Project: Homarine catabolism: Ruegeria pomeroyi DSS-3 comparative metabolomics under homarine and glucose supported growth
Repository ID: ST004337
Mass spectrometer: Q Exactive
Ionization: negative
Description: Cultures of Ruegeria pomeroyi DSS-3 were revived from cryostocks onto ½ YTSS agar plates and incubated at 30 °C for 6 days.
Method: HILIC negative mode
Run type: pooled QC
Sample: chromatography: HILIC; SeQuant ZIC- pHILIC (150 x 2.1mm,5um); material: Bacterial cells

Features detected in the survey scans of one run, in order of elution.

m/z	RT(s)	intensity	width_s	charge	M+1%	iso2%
148.0505	1062	1.2e5	3	-	-	-
150.0662	1062	9.0e4	49	-	-	-
61.0169	1063	1.6e5	2	-	-	-
98.0235	1063	1.4e5	30	-	-	-
66.0084	1063	6.5e4	2	-	-	-
96.9762	1065	1.1e5	69	-	-	-
61.0174	1065	1.5e5	3	-	-	-
61.0167	1066	2.7e5	4	-	-	-
211.9121	1066	5.5e4	5	-	-	-
132.0556	1067	2.4e5	9	-	-	-
96.9588	1067	2.9e5	2	-	-	-
80.9639	1068	1.4e5	23	-	-	-
90.9701	1068	3.1e5	16	-	-	-
82.0398	1069	1.1e5	105	-	-	-
95.9789	1069	1.6e5	14	-	-	-
61.0177	1070	6.3e4	1	-	-	-
99.0187	1070	7.0e4	140	-	-	-
81.0445	1070	2.9e5	6	-	-	-
96.9588	1071	3.0e5	7	-	-	-
91.0289	1072	2.0e5	3	-	-	-
82.0285	1072	1.7e5	81	-	-	-
122.0348	1072	1.1e5	20	-	-	-
121.0395	1072	5.7e4	19	-	-	-
91.0207	1072	6.6e4	3	-	-	-
61.0165	1073	1.6e5	1	-	-	-
61.0170	1074	1.3e5	2	-	-	-
132.0556	1074	2.1e5	1	-	-	-
75.0075	1074	1.4e5	1	-	-	-
80.9639	1075	1.4e5	11	-	-	-
91.0208	1075	7.5e4	36	-	-	-
112.9843	1075	1.6e5	8	-	-	-
90.9701	1076	3.2e5	9	-	-	-
96.9588	1076	2.9e5	4	-	-	-
61.0171	1076	1.4e5	1	-	-	-
95.9789	1076	1.5e5	10	-	-	-
115.0752	1076	1.1e5	78	-	-	-
121.0507	1076	1.0e5	45	-	-	-
81.0445	1076	3.0e5	6	-	-	-
132.0556	1076	2.4e5	6	-	-	-
145.0509	1076	1.8e5	11	-	-	-
122.0348	1076	1.2e5	10	-	-	-
105.0445	1076	1.0e5	12	-	-	-
134.0348	1076	1.0e5	28	-	-	-
131.0352	1076	9.1e4	3	-	-	-
118.0398	1076	8.5e4	6	-	-	-
124.0504	1076	7.6e4	23	-	-	-
157.0510	1076	7.4e4	15	-	-	-
66.0084	1076	6.5e4	2	-	-	-
175.0617	1076	6.1e4	6	-	-	-
159.0667	1077	7.1e4	49	-	-	-
130.0399	1078	8.1e4	23	-	-	-
214.0811	1079	7.4e4	2	-	-	-
61.0175	1079	8.2e4	1	-	-	-
61.0169	1079	1.3e5	2	-	-	-
96.9588	1080	2.8e5	5	-	-	-
81.0445	1080	2.6e5	5	-	-	-
61.0164	1082	1.8e5	1	-	-	-
132.0555	1082	2.4e5	1	-	-	-
61.0169	1082	1.9e5	2	-	-	-
90.9700	1082	3.1e5	6	-	-	-
91.0288	1082	2.1e5	3	-	-	-
130.0399	1082	7.4e4	5	-	-	-
132.0556	1083	2.1e5	4	-	-	-
98.0235	1084	1.4e5	22	-	-	-
82.0398	1084	8.5e4	12	-	-	-
91.0289	1084	2.0e5	1	-	-	-
61.0169	1085	2.2e5	2	-	-	-
90.9700	1087	3.1e5	7	-	-	-
95.9789	1087	1.4e5	13	-	-	-
61.0167	1088	1.5e5	1	-	-	-
80.9639	1088	1.4e5	11	-	-	-
61.0169	1088	1.2e5	3	-	-	-
91.0288	1089	1.9e5	4	-	-	-
122.0347	1089	7.6e4	2	-	-	-
107.0431	1089	5.7e4	9	-	-	-
96.9684	1089	1.4e5	53	-	-	-
122.0347	1090	7.9e4	2	-	-	-
101.0231	1092	6.9e4	33	-	-	-
61.0172	1092	1.9e5	2	-	-	-
132.0556	1092	2.2e5	7	-	-	-
61.0166	1092	1.3e5	4	-	-	-
214.0810	1094	6.9e4	2	-	-	-
61.0166	1094	2.1e5	1	-	-	-
101.0231	1095	6.4e4	4	-	-	-
90.9700	1095	3.2e5	3	-	-	-
150.0663	1095	8.5e4	37	-	-	-
90.9700	1096	3.2e5	1	-	-	-
132.0555	1096	2.6e5	1	-	-	-
96.9588	1096	2.8e5	8	-	-	-
81.0445	1096	3.0e5	18	-	-	-
91.0289	1096	2.2e5	8	-	-	-
122.0347	1096	1.0e5	2	-	-	-
90.9700	1097	3.1e5	1	-	-	-
122.0347	1097	6.1e4	1	-	-	-
61.0166	1098	1.5e5	1	-	-	-
214.0811	1098	6.8e4	3	-	-	-
88.0027	1098	6.6e4	149	-	-	-
90.9700	1099	3.4e5	2	-	-	-
122.0347	1099	9.7e4	2	-	-	-
96.9588	1100	2.6e5	2	-	-	-
95.9789	1100	1.3e5	20	-	-	-
61.0166	1100	1.6e5	1	-	-	-
61.0173	1101	1.2e5	1	-	-	-
122.0347	1101	8.3e4	3	-	-	-
76.9687	1102	2.3e5	18	-	-	-
98.0234	1102	1.4e5	9	-	-	-
101.0595	1102	8.1e4	111	-	-	-
61.0166	1103	2.3e5	2	-	-	-
99.9245	1104	7.4e4	54	-	-	-
61.0167	1106	1.5e5	1	-	-	-
80.9639	1107	1.4e5	15	-	-	-
61.0167	1108	2.1e5	3	-	-	-
122.0347	1108	8.5e4	5	-	-	-
61.0172	1110	1.5e5	1	-	-	-
81.0445	1111	2.7e5	15	-	-	-
61.0165	1111	1.6e5	2	-	-	-
80.9639	1112	1.4e5	13	-	-	-
107.0354	1112	1.9e5	2	-	-	-
122.0347	1113	8.7e4	5	-	-	-
61.0165	1113	1.5e5	2	-	-	-
61.0007	1113	7.7e4	2	-	-	-
112.9843	1114	1.7e5	39	-	-	-
214.0799	1114	8.9e4	175	-	-	-
121.0395	1114	5.5e4	6	-	-	-
90.9700	1114	3.1e5	6	-	-	-
61.0167	1115	1.5e5	2	-	-	-
143.1067	1116	7.8e4	266	-	-	-
91.0289	1116	1.9e5	11	-	-	-
95.9789	1117	1.3e5	15	-	-	-
75.0075	1117	1.4e5	97	-	-	-
91.0208	1117	7.6e4	39	-	-	-
90.9700	1119	3.3e5	4	-	-	-
214.0810	1119	9.1e4	2	-	-	-
61.0006	1119	8.2e4	10	-	-	-
101.0231	1119	6.9e4	31	-	-	-
81.0445	1120	2.7e5	8	-	-	-
61.0164	1120	1.0e5	1	-	-	-
96.9588	1120	2.5e5	3	-	-	-
76.9687	1121	2.3e5	34	-	-	-
132.0556	1121	2.3e5	28	-	-	-
61.0164	1121	1.3e5	2	-	-	-
61.0171	1121	1.1e5	1	-	-	-
96.9588	1122	2.3e5	1	-	-	-
122.0347	1122	8.9e4	9	-	-	-
92.0493	1123	7.2e4	189	-	-	-
96.9588	1124	2.4e5	1	-	-	-
90.9700	1124	3.2e5	9	-	-	-
61.0171	1125	1.2e5	1	-	-	-
82.0285	1126	1.4e5	22	-	-	-
87.0438	1126	7.5e4	231	-	-	-
81.0445	1126	2.5e5	3	-	-	-
132.0556	1126	2.2e5	5	-	-	-
91.0289	1126	2.0e5	7	-	-	-
61.0164	1126	9.5e4	2	-	-	-
61.0169	1127	1.5e5	1	-	-	-
96.9588	1127	2.6e5	4	-	-	-
214.0813	1127	8.4e4	2	-	-	-
91.0288	1128	1.9e5	1	-	-	-
258.9208	1129	8.3e4	148	-	-	-
91.0288	1129	1.6e5	2	-	-	-
96.9588	1130	2.7e5	3	-	-	-
112.9843	1130	1.7e5	15	-	-	-
122.0347	1131	1.2e5	1	-	-	-
61.0166	1131	1.1e5	1	-	-	-
61.0166	1132	1.2e5	2	-	-	-
90.9700	1133	3.3e5	5	-	-	-
96.9588	1133	2.4e5	2	-	-	-
81.0445	1133	2.7e5	5	-	-	-
110.0347	1133	1.0e5	45	-	-	-
122.0347	1134	1.1e5	6	-	-	-
121.0395	1134	6.5e4	8	-	-	-
61.0167	1134	1.3e5	1	-	-	-
95.9789	1134	1.3e5	8	-	-	-
102.0548	1134	5.7e4	72	-	-	-
132.0556	1135	3.1e5	14	1	8	-
81.0445	1135	3.0e5	1	-	-	-
91.0289	1135	2.8e5	22	-	-	-
82.0285	1135	1.8e5	9	-	-	-
68.0129	1135	1.6e5	32	-	-	-
105.0445	1135	1.3e5	8	-	-	-
131.0352	1135	1.2e5	8	-	-	-
82.0398	1135	1.2e5	26	-	-	-
121.0507	1135	1.1e5	6	-	-	-
138.0661	1135	7.4e4	5	-	-	-
66.0084	1135	7.2e4	3	-	-	-
108.0190	1135	6.6e4	4	-	-	-
90.9700	1135	3.0e5	5	-	-	-
98.0234	1135	1.5e5	21	-	-	-
61.0167	1135	1.2e5	1	-	-	-
101.0231	1135	7.0e4	20	-	-	-
214.0811	1137	6.6e4	2	-	-	-
96.9588	1138	2.5e5	5	-	-	-
81.0445	1138	3.0e5	4	-	-	-
134.0348	1138	1.4e5	29	-	-	-
61.0171	1138	1.2e5	1	-	-	-
124.0504	1138	8.9e4	35	-	-	-
138.0661	1138	6.7e4	29	-	-	-
121.0395	1138	6.5e4	6	-	-	-
61.0166	1139	1.4e5	3	-	-	-
95.9789	1140	1.2e5	9	-	-	-
